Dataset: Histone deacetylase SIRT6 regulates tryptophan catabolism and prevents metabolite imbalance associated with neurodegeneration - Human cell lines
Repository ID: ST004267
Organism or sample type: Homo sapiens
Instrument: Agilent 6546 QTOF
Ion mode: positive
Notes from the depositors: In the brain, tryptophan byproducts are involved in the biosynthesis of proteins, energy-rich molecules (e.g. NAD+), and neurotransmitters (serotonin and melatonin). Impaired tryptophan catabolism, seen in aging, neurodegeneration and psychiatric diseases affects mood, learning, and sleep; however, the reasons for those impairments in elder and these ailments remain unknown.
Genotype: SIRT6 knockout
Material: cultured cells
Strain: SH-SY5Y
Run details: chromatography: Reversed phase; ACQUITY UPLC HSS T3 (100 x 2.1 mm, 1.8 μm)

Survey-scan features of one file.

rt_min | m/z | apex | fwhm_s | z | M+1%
7.86 | 173.165 | 5.3e4 | 5 | - | -
7.86 | 453.342 | 4.0e4 | 5 | - | -
7.86 | 332.215 | 2.3e4 | 5 | - | -
7.86 | 359.228 | 1.9e4 | 8 | - | -
7.88 | 463.254 | 2.9e4 | 5 | 1 | 36
7.88 | 518.281 | 2.2e4 | 5 | - | -
7.90 | 199.094 | 1.2e5 | 11 | 1 | 12
7.90 | 174.112 | 8.8e4 | 5 | 1 | 13
7.90 | 323.123 | 5.6e4 | 5 | - | -
7.90 | 130.065 | 2.1e4 | 4 | - | -
7.90 | 253.141 | 2.0e4 | 11 | - | -
7.92 | 196.094 | 5.5e4 | 5 | - | -
7.92 | 197.078 | 4.1e4 | 6 | - | -
7.92 | 701.364 | 2.0e4 | 10 | 3 | 106
7.92 | 399.259 | 2.0e4 | 18 | - | -
7.92 | 101.059 | 1.7e4 | 11 | - | -
7.94 | 744.588 | 1.3e5 | 8 | - | -
7.94 | 744.862 | 1.2e5 | 8 | - | -
7.94 | 910.274 | 1.1e5 | 9 | - | -
7.94 | 744.953 | 9.2e4 | 8 | - | -
7.94 | 613.339 | 6.6e4 | 5 | - | -
7.94 | 318.164 | 6.0e4 | 5 | - | -
7.94 | 682.707 | 5.9e4 | 8 | - | -
7.94 | 819.548 | 5.5e4 | 8 | - | -
7.94 | 279.170 | 5.2e4 | 8 | - | -
7.94 | 583.292 | 4.9e4 | 5 | - | -
7.94 | 909.606 | 4.7e4 | 8 | - | -
7.94 | 879.358 | 4.4e4 | 6 | 2 | 100
7.94 | 912.381 | 3.2e4 | 9 | - | -
7.94 | 821.244 | 3.2e4 | 8 | - | -
7.94 | 821.445 | 2.8e4 | 8 | - | -
7.94 | 922.612 | 2.3e4 | 8 | - | -
7.94 | 272.129 | 2.2e4 | 5 | - | -
7.94 | 755.047 | 2.1e4 | 6 | - | -
7.94 | 683.041 | 2.0e4 | 5 | - | -
7.94 | 746.678 | 1.8e4 | 6 | - | -
7.96 | 909.828 | 1.4e5 | 8 | 3 | 102
7.96 | 818.845 | 1.2e5 | 8 | 2 | 108
7.96 | 909.717 | 1.0e5 | 8 | 3 | 162
7.96 | 714.559 | 9.1e4 | 9 | 3 | 86
7.96 | 779.336 | 8.6e4 | 8 | - | -
7.96 | 744.498 | 8.4e4 | 8 | - | -
7.96 | 819.448 | 8.1e4 | 8 | - | -
7.96 | 779.883 | 7.9e4 | 9 | - | -
7.96 | 745.044 | 6.9e4 | 8 | - | -
7.96 | 188.128 | 6.1e4 | 5 | - | -
7.96 | 682.790 | 5.6e4 | 8 | - | -
7.96 | 868.366 | 5.6e4 | 6 | 2 | 95
7.96 | 818.746 | 5.4e4 | 8 | 1 | 20
7.96 | 714.977 | 5.3e4 | 9 | - | -
7.96 | 682.624 | 5.1e4 | 8 | 3 | 62
7.96 | 745.135 | 4.3e4 | 8 | - | -
7.96 | 744.406 | 3.9e4 | 8 | - | -
7.96 | 659.824 | 3.7e4 | 9 | - | -
7.96 | 821.144 | 3.5e4 | 6 | - | -
7.96 | 779.245 | 3.5e4 | 10 | - | -
7.96 | 682.540 | 3.4e4 | 8 | 3 | 150
7.96 | 659.747 | 3.4e4 | 8 | - | -
7.96 | 170.117 | 3.4e4 | 5 | - | -
7.96 | 821.343 | 3.3e4 | 8 | - | -
7.96 | 715.060 | 3.2e4 | 8 | - | -
7.96 | 859.768 | 3.0e4 | 8 | - | -
7.96 | 819.648 | 2.9e4 | 8 | - | -
7.96 | 830.550 | 2.8e4 | 8 | - | -
7.96 | 912.271 | 2.7e4 | 8 | 3 | 103
7.96 | 745.226 | 2.5e4 | 6 | - | -
7.96 | 746.768 | 2.5e4 | 6 | - | -
7.96 | 659.979 | 2.4e4 | 6 | - | -
7.96 | 781.607 | 2.3e4 | 8 | - | -
7.96 | 912.716 | 2.2e4 | 8 | - | -
7.96 | 859.365 | 2.2e4 | 6 | 2 | 104
7.96 | 746.859 | 2.2e4 | 6 | - | -
7.96 | 922.723 | 2.2e4 | 8 | - | -
7.96 | 755.138 | 2.1e4 | 5 | - | -
7.96 | 225.109 | 2.1e4 | 6 | - | -
7.96 | 954.851 | 2.0e4 | 6 | 3 | 127
7.96 | 746.587 | 2.0e4 | 6 | - | -
7.96 | 821.043 | 2.0e4 | 5 | 2 | 104
7.96 | 912.159 | 2.0e4 | 8 | 3 | 146
7.96 | 922.500 | 1.9e4 | 8 | - | -
7.96 | 955.298 | 1.8e4 | 8 | - | -
7.96 | 457.265 | 1.8e4 | 10 | - | -
7.98 | 857.269 | 1.4e5 | 8 | - | -
7.98 | 857.570 | 1.4e5 | 8 | - | -
7.98 | 779.427 | 1.4e5 | 8 | - | -
7.98 | 952.520 | 1.3e5 | 9 | - | -
7.98 | 830.841 | 1.2e5 | 13 | - | -
7.98 | 714.726 | 1.2e5 | 8 | - | -
7.98 | 952.409 | 1.2e5 | 10 | 3 | 107
7.98 | 714.643 | 1.1e5 | 8 | - | -
7.98 | 779.792 | 1.1e5 | 9 | - | -
7.98 | 952.854 | 9.6e4 | 9 | - | -
7.98 | 857.169 | 9.0e4 | 9 | 2 | 127
7.98 | 952.299 | 7.9e4 | 10 | 3 | 175
7.98 | 857.770 | 7.1e4 | 9 | - | -
7.98 | 857.870 | 5.8e4 | 8 | - | -
7.98 | 714.475 | 5.3e4 | 9 | 3 | 187
7.98 | 779.974 | 5.2e4 | 9 | - | -
7.98 | 832.339 | 3.9e4 | 13 | - | -
7.98 | 859.666 | 3.9e4 | 8 | - | -
7.98 | 859.568 | 3.7e4 | 8 | - | -
7.98 | 659.902 | 3.5e4 | 8 | - | -
7.98 | 714.392 | 3.2e4 | 8 | - | -
7.98 | 907.915 | 3.2e4 | 13 | - | -
7.98 | 767.239 | 3.1e4 | 13 | 1 | 58
7.98 | 955.074 | 3.1e4 | 8 | - | -
7.98 | 857.970 | 2.9e4 | 8 | - | -
7.98 | 908.005 | 2.9e4 | 14 | - | -
7.98 | 830.172 | 2.8e4 | 14 | 1 | 64
7.98 | 659.670 | 2.8e4 | 8 | - | -
7.98 | 780.064 | 2.8e4 | 9 | - | -
7.98 | 859.467 | 2.7e4 | 8 | 2 | 69
7.98 | 953.178 | 2.7e4 | 34 | - | -
7.98 | 907.823 | 2.7e4 | 13 | - | -
7.98 | 954.962 | 2.7e4 | 6 | - | -
7.98 | 712.436 | 2.6e4 | 13 | - | -
7.98 | 768.313 | 2.5e4 | 13 | - | -
7.98 | 781.426 | 2.5e4 | 8 | - | -
7.98 | 906.554 | 2.4e4 | 13 | - | -
7.98 | 905.550 | 2.3e4 | 13 | - | -
7.98 | 781.699 | 2.2e4 | 8 | - | -
7.98 | 716.558 | 1.8e4 | 5 | - | -
7.98 | 713.649 | 1.7e4 | 8 | - | -
7.98 | 907.731 | 1.7e4 | 9 | - | -
8.00 | 905.825 | 1.4e5 | 13 | - | -
8.00 | 996.607 | 1.4e5 | 13 | - | -
8.00 | 712.079 | 1.4e5 | 13 | - | -
8.00 | 996.407 | 1.4e5 | 14 | - | -
8.00 | 830.341 | 1.3e5 | 14 | 3 | 147
8.00 | 712.007 | 1.3e5 | 14 | - | -
8.00 | 712.150 | 1.2e5 | 14 | - | -
8.00 | 906.189 | 1.2e5 | 13 | - | -
8.00 | 766.545 | 1.2e5 | 14 | - | -
8.00 | 783.174 | 1.1e5 | 6 | - | -
8.00 | 712.222 | 9.5e4 | 14 | - | -
8.00 | 906.280 | 9.1e4 | 13 | - | -
8.00 | 830.256 | 8.4e4 | 13 | - | -
8.00 | 767.085 | 8.1e4 | 14 | - | -
8.00 | 145.133 | 7.6e4 | 5 | - | -
8.00 | 712.293 | 7.4e4 | 14 | - | -
8.00 | 766.468 | 7.4e4 | 13 | - | -
8.00 | 160.042 | 6.8e4 | 6 | - | -
8.00 | 664.607 | 6.4e4 | 13 | - | -
8.00 | 360.212 | 6.3e4 | 5 | - | -
8.00 | 664.674 | 6.2e4 | 13 | - | -
8.00 | 906.371 | 6.1e4 | 14 | - | -
8.00 | 664.741 | 5.8e4 | 14 | - | -
8.00 | 996.908 | 5.5e4 | 14 | - | -
8.00 | 664.541 | 5.1e4 | 13 | 3 | 73
8.00 | 711.793 | 4.8e4 | 13 | - | -
8.00 | 997.007 | 4.2e4 | 14 | - | -
8.00 | 857.068 | 3.6e4 | 9 | - | -
8.00 | 768.391 | 3.1e4 | 11 | - | -
8.00 | 768.467 | 3.0e4 | 13 | - | -
8.00 | 908.095 | 2.9e4 | 14 | - | -
8.00 | 768.544 | 2.6e4 | 11 | - | -
8.00 | 781.790 | 2.1e4 | 6 | - | -
8.00 | 832.672 | 1.9e4 | 9 | - | -
8.00 | 623.195 | 1.8e4 | 9 | - | -
8.00 | 716.474 | 1.8e4 | 6 | - | -
8.00 | 712.508 | 1.8e4 | 10 | - | -
8.02 | 996.507 | 1.4e5 | 14 | - | -
8.02 | 996.306 | 1.2e5 | 15 | 2 | 60
8.02 | 711.935 | 1.2e5 | 14 | - | -
8.02 | 767.008 | 1.0e5 | 14 | - | -
8.02 | 241.109 | 9.6e4 | 5 | - | -
8.02 | 996.206 | 8.4e4 | 14 | 2 | 129
8.02 | 711.864 | 7.5e4 | 14 | 2 | 67
8.02 | 340.178 | 5.2e4 | 5 | - | -
8.02 | 767.162 | 5.0e4 | 14 | - | -
8.02 | 996.106 | 4.9e4 | 14 | 1 | 41
8.02 | 429.270 | 4.5e4 | 6 | - | -
8.02 | 664.474 | 3.5e4 | 13 | 3 | 131
8.02 | 832.423 | 3.0e4 | 14 | - | -
8.02 | 766.391 | 2.8e4 | 10 | - | -
8.02 | 832.255 | 2.8e4 | 11 | 3 | 80
8.02 | 806.158 | 2.4e4 | 5 | - | -
8.02 | 768.620 | 2.3e4 | 10 | - | -
8.02 | 998.705 | 2.2e4 | 29 | - | -
8.02 | 664.941 | 2.0e4 | 9 | - | -
8.02 | 996.004 | 1.9e4 | 11 | - | -
8.02 | 711.720 | 1.9e4 | 10 | - | -
8.05 | 905.734 | 8.9e4 | 14 | - | -
8.05 | 905.642 | 5.1e4 | 14 | - | -
8.05 | 906.462 | 3.7e4 | 14 | - | -
8.05 | 508.752 | 2.6e4 | 5 | - | -
8.05 | 998.608 | 2.4e4 | 34 | - | -
8.05 | 998.805 | 2.2e4 | 21 | - | -
8.05 | 664.407 | 2.1e4 | 9 | - | -
8.05 | 908.187 | 1.9e4 | 11 | - | -
8.07 | 232.037 | 1.2e5 | 5 | - | -
8.07 | 76.039 | 8.4e4 | 5 | - | -
8.07 | 238.045 | 8.3e4 | 5 | - | -
8.07 | 830.924 | 7.8e4 | 13 | - | -
8.07 | 471.280 | 3.4e4 | 4 | - | -
8.07 | 910.009 | 3.2e4 | 15 | - | -
8.07 | 788.945 | 3.2e4 | 14 | - | -
8.07 | 789.012 | 2.8e4 | 15 | - | -
8.07 | 993.061 | 2.4e4 | 18 | 1 | 80
8.07 | 910.319 | 2.2e4 | 11 | - | -
8.07 | 892.593 | 2.1e4 | 5 | - | -
8.07 | 985.762 | 1.8e4 | 9 | 3 | 96
8.07 | 844.940 | 1.8e4 | 8 | 2 | 142
8.07 | 739.762 | 1.8e4 | 6 | - | -
8.07 | 739.699 | 1.7e4 | 8 | - | -
8.09 | 990.999 | 1.4e5 | 20 | 2 | 120
8.09 | 299.100 | 1.2e5 | 5 | - | -
8.09 | 991.626 | 9.4e4 | 19 | 1 | 60
8.09 | 881.224 | 6.9e4 | 19 | - | -
8.09 | 881.279 | 6.8e4 | 20 | - | -
8.09 | 881.335 | 6.1e4 | 20 | - | -
8.09 | 992.561 | 5.9e4 | 19 | - | -
8.09 | 991.688 | 5.8e4 | 20 | 1 | 91
8.09 | 933.354 | 5.7e4 | 19 | - | -
8.09 | 881.112 | 5.4e4 | 21 | 3 | 80
8.09 | 932.707 | 5.2e4 | 20 | - | -
8.09 | 991.750 | 5.1e4 | 20 | 1 | 93
8.09 | 881.056 | 4.6e4 | 20 | - | -
8.09 | 992.812 | 4.6e4 | 20 | - | -
8.09 | 992.499 | 4.5e4 | 20 | - | -
8.09 | 845.225 | 3.7e4 | 13 | - | -
8.09 | 910.089 | 3.4e4 | 16 | - | -
8.09 | 910.241 | 3.3e4 | 14 | - | -
8.09 | 845.082 | 3.2e4 | 14 | - | -
8.09 | 845.297 | 3.1e4 | 14 | - | -
8.09 | 845.369 | 3.0e4 | 14 | - | -
8.09 | 845.011 | 2.4e4 | 13 | 2 | 79
8.09 | 788.810 | 2.2e4 | 13 | 3 | 90
8.09 | 881.612 | 2.1e4 | 20 | - | -
8.09 | 985.927 | 1.9e4 | 8 | - | -
8.09 | 834.844 | 1.9e4 | 14 | - | -
8.09 | 993.997 | 1.8e4 | 16 | - | -
8.09 | 834.949 | 1.7e4 | 13 | - | -
8.11 | 933.119 | 1.4e5 | 20 | - | -
8.11 | 196.094 | 1.4e5 | 5 | - | -
8.11 | 933.178 | 1.3e5 | 20 | 1 | 23
8.11 | 932.823 | 1.2e5 | 20 | - | -
8.11 | 990.936 | 7.9e4 | 20 | - | -
8.11 | 845.154 | 4.0e4 | 14 | - | -
8.11 | 933.413 | 3.9e4 | 19 | - | -
8.11 | 788.878 | 3.2e4 | 15 | - | -
8.11 | 881.556 | 2.4e4 | 19 | - | -
8.11 | 933.528 | 1.9e4 | 18 | 1 | 91
8.11 | 986.012 | 1.9e4 | 9 | - | -
8.11 | 993.185 | 1.8e4 | 13 | - | -
8.13 | 932.764 | 7.6e4 | 20 | - | -
8.13 | 933.296 | 7.4e4 | 20 | 1 | 42
8.13 | 990.873 | 4.4e4 | 19 | 1 | 52
8.13 | 990.809 | 2.8e4 | 19 | - | -
8.13 | 932.347 | 2.6e4 | 23 | - | -
8.13 | 932.230 | 2.4e4 | 19 | - | -
8.13 | 932.584 | 2.3e4 | 24 | 1 | 69
8.13 | 880.549 | 2.1e4 | 20 | - | -
8.15 | 881.168 | 7.2e4 | 19 | - | -
8.15 | 209.078 | 6.6e4 | 5 | - | -
8.15 | 932.644 | 4.0e4 | 19 | - | -
8.15 | 933.471 | 3.1e4 | 20 | 1 | 68
8.15 | 932.405 | 2.6e4 | 18 | - | -
8.15 | 834.256 | 2.2e4 | 20 | - | -
8.15 | 910.472 | 2.0e4 | 33 | - | -
8.15 | 978.406 | 2.0e4 | 11 | - | -
8.15 | 993.249 | 1.9e4 | 8 | - | -
8.15 | 978.487 | 1.7e4 | 9 | - | -
8.17 | 933.237 | 9.6e4 | 20 | 1 | 29
8.17 | 186.112 | 7.9e4 | 5 | - | -
8.17 | 881.391 | 5.0e4 | 20 | - | -
8.17 | 158.117 | 4.6e4 | 8 | - | -
8.17 | 991.812 | 3.4e4 | 18 | 2 | 63
8.17 | 992.938 | 3.2e4 | 20 | - | -
8.17 | 990.555 | 2.7e4 | 18 | - | -
8.17 | 226.115 | 2.6e4 | 8 | - | -
8.17 | 990.618 | 2.5e4 | 18 | - | -
8.17 | 992.997 | 2.4e4 | 20 | - | -
8.17 | 934.411 | 2.4e4 | 19 | - | -
8.19 | 429.233 | 6.1e4 | 5 | - | -
8.19 | 451.215 | 5.5e4 | 5 | - | -
8.19 | 997.612 | 3.4e4 | 33 | - | -
8.19 | 934.352 | 2.9e4 | 20 | - | -
8.19 | 881.501 | 2.8e4 | 21 | - | -
8.19 | 932.288 | 2.5e4 | 20 | - | -
8.19 | 932.467 | 2.5e4 | 18 | - | -
8.19 | 880.607 | 2.4e4 | 21 | - | -
8.19 | 880.661 | 2.2e4 | 21 | 3 | 137
8.19 | 932.523 | 2.1e4 | 21 | - | -
8.21 | 294.113 | 1.0e5 | 5 | - | -
8.21 | 805.726 | 8.8e4 | 26 | 1 | 48
8.21 | 775.959 | 8.1e4 | 28 | - | -
8.21 | 263.085 | 5.3e4 | 6 | - | -
8.21 | 843.067 | 4.5e4 | 6 | 3 | 83
8.21 | 835.407 | 4.0e4 | 6 | 3 | 116
8.21 | 997.323 | 3.7e4 | 29 | 1 | 45
8.21 | 850.061 | 2.4e4 | 5 | 3 | 126
8.21 | 990.681 | 2.1e4 | 13 | - | -
8.21 | 776.698 | 1.9e4 | 23 | - | -
8.21 | 880.717 | 1.9e4 | 14 | - | -
8.21 | 880.495 | 1.9e4 | 20 | - | -
8.21 | 978.573 | 1.8e4 | 6 | - | -
8.21 | 874.533 | 1.7e4 | 16 | - | -
8.23 | 910.732 | 7.7e4 | 29 | - | -
8.23 | 952.220 | 5.7e4 | 21 | 1 | 44
8.23 | 952.265 | 5.3e4 | 28 | - | -
8.23 | 775.847 | 4.7e4 | 23 | 3 | 102
8.23 | 951.946 | 4.0e4 | 25 | - | -
8.23 | 911.819 | 3.5e4 | 26 | 1 | 49
8.23 | 748.496 | 3.5e4 | 30 | - | -
8.23 | 242.078 | 3.2e4 | 8 | - | -
8.23 | 911.081 | 2.7e4 | 29 | - | -
8.23 | 990.431 | 2.6e4 | 19 | - | -
8.23 | 997.705 | 2.3e4 | 21 | - | -
8.23 | 932.170 | 2.3e4 | 15 | - | -
8.23 | 990.367 | 2.2e4 | 20 | - | -
8.23 | 911.124 | 2.1e4 | 25 | - | -
8.23 | 990.745 | 2.0e4 | 19 | - | -
8.23 | 934.117 | 2.0e4 | 20 | - | -
8.23 | 839.712 | 2.0e4 | 25 | - | -
8.23 | 838.354 | 1.8e4 | 19 | - | -
8.23 | 997.754 | 1.8e4 | 20 | - | -
8.25 | 872.953 | 9.4e4 | 26 | - | -
8.25 | 872.827 | 9.1e4 | 26 | 1 | 42
8.25 | 910.689 | 7.8e4 | 24 | 1 | 41
8.25 | 952.083 | 7.0e4 | 29 | - | -
8.25 | 748.389 | 6.0e4 | 25 | - | -
8.25 | 952.038 | 5.9e4 | 25 | 1 | 41
8.25 | 248.086 | 5.5e4 | 9 | - | -
8.25 | 805.649 | 5.4e4 | 30 | - | -
8.25 | 838.195 | 5.4e4 | 29 | - | -
8.25 | 997.468 | 5.0e4 | 28 | 1 | 45
8.25 | 910.601 | 4.9e4 | 25 | 1 | 57
8.25 | 748.211 | 4.1e4 | 24 | - | -
8.25 | 722.548 | 4.0e4 | 25 | - | -
8.25 | 873.785 | 3.9e4 | 26 | - | -
8.25 | 722.514 | 3.7e4 | 26 | - | -
8.25 | 910.556 | 3.4e4 | 25 | 1 | 60
8.25 | 760.022 | 3.4e4 | 5 | 3 | 106
8.25 | 748.175 | 3.1e4 | 26 | - | -
8.25 | 839.034 | 2.9e4 | 28 | - | -
8.25 | 990.493 | 2.9e4 | 18 | - | -
8.25 | 997.229 | 2.8e4 | 20 | 3 | 138
8.25 | 998.510 | 2.6e4 | 33 | - | -
8.25 | 776.255 | 2.6e4 | 28 | - | -
8.25 | 806.111 | 2.6e4 | 25 | 2 | 146
8.25 | 951.901 | 2.5e4 | 33 | - | -
8.25 | 776.847 | 2.5e4 | 26 | - | -
8.25 | 775.774 | 2.1e4 | 21 | - | -
8.25 | 993.123 | 1.9e4 | 16 | - | -
8.25 | 932.112 | 1.9e4 | 11 | - | -
8.25 | 749.102 | 1.8e4 | 19 | - | -
8.25 | 951.854 | 1.8e4 | 20 | - | -
8.28 | 837.994 | 1.1e5 | 28 | 1 | 32
8.28 | 805.842 | 8.8e4 | 29 | 1 | 24
8.28 | 775.996 | 8.3e4 | 29 | 1 | 19
8.28 | 910.863 | 7.9e4 | 26 | 1 | 39
8.28 | 805.687 | 7.7e4 | 23 | 1 | 45
8.28 | 838.155 | 6.9e4 | 24 | 1 | 25
8.28 | 748.353 | 6.3e4 | 25 | - | -
8.28 | 910.645 | 6.0e4 | 25 | 1 | 46
8.28 | 748.282 | 5.5e4 | 31 | - | -
8.28 | 951.992 | 5.3e4 | 20 | - | -
8.28 | 997.372 | 4.9e4 | 28 | - | -
8.28 | 997.421 | 4.9e4 | 26 | 1 | 40
8.28 | 748.461 | 4.6e4 | 23 | - | -
8.28 | 873.744 | 4.1e4 | 24 | 1 | 53
8.28 | 952.356 | 4.0e4 | 30 | 1 | 37
8.28 | 722.583 | 3.7e4 | 25 | - | -
8.28 | 837.794 | 3.2e4 | 33 | - | -
8.28 | 838.794 | 3.2e4 | 28 | 1 | 59
8.28 | 873.162 | 3.1e4 | 30 | 2 | 104
8.28 | 775.811 | 3.1e4 | 23 | 3 | 177
8.28 | 838.753 | 2.8e4 | 25 | 1 | 80
8.28 | 748.139 | 2.8e4 | 21 | 1 | 59
8.28 | 776.773 | 2.7e4 | 21 | - | -
8.28 | 776.810 | 2.7e4 | 29 | - | -
8.28 | 805.572 | 2.7e4 | 21 | 2 | 112
8.28 | 722.445 | 2.7e4 | 28 | - | -
8.28 | 722.687 | 2.6e4 | 26 | - | -
8.28 | 776.958 | 2.4e4 | 18 | - | -
8.28 | 874.700 | 2.3e4 | 24 | - | -
8.28 | 776.293 | 2.2e4 | 20 | - | -
8.28 | 874.659 | 2.0e4 | 24 | 1 | 63
8.28 | 954.173 | 1.8e4 | 24 | - | -
8.28 | 874.576 | 1.8e4 | 21 | 3 | 79
8.28 | 722.756 | 1.8e4 | 21 | - | -
8.28 | 807.380 | 1.8e4 | 14 | - | -
8.30 | 872.910 | 1.1e5 | 23 | 1 | 29
8.30 | 805.880 | 9.6e4 | 28 | 1 | 20
8.30 | 805.764 | 9.0e4 | 29 | 1 | 34
8.30 | 837.954 | 9.0e4 | 29 | 1 | 40
8.30 | 776.033 | 8.9e4 | 28 | - | -
8.30 | 805.918 | 8.5e4 | 25 | 1 | 17
8.30 | 910.820 | 8.5e4 | 25 | - | -
8.30 | 775.922 | 8.4e4 | 26 | 1 | 24
8.30 | 776.070 | 8.3e4 | 24 | - | -
8.30 | 910.776 | 8.3e4 | 26 | 1 | 43
8.30 | 838.115 | 8.2e4 | 30 | 1 | 22
8.30 | 837.914 | 8.2e4 | 25 | 1 | 51
8.30 | 910.906 | 7.6e4 | 24 | 1 | 34
8.30 | 952.176 | 6.9e4 | 29 | - | -
8.30 | 748.318 | 6.2e4 | 28 | - | -
8.30 | 775.884 | 6.2e4 | 24 | 1 | 44
8.30 | 837.834 | 5.6e4 | 24 | 1 | 65
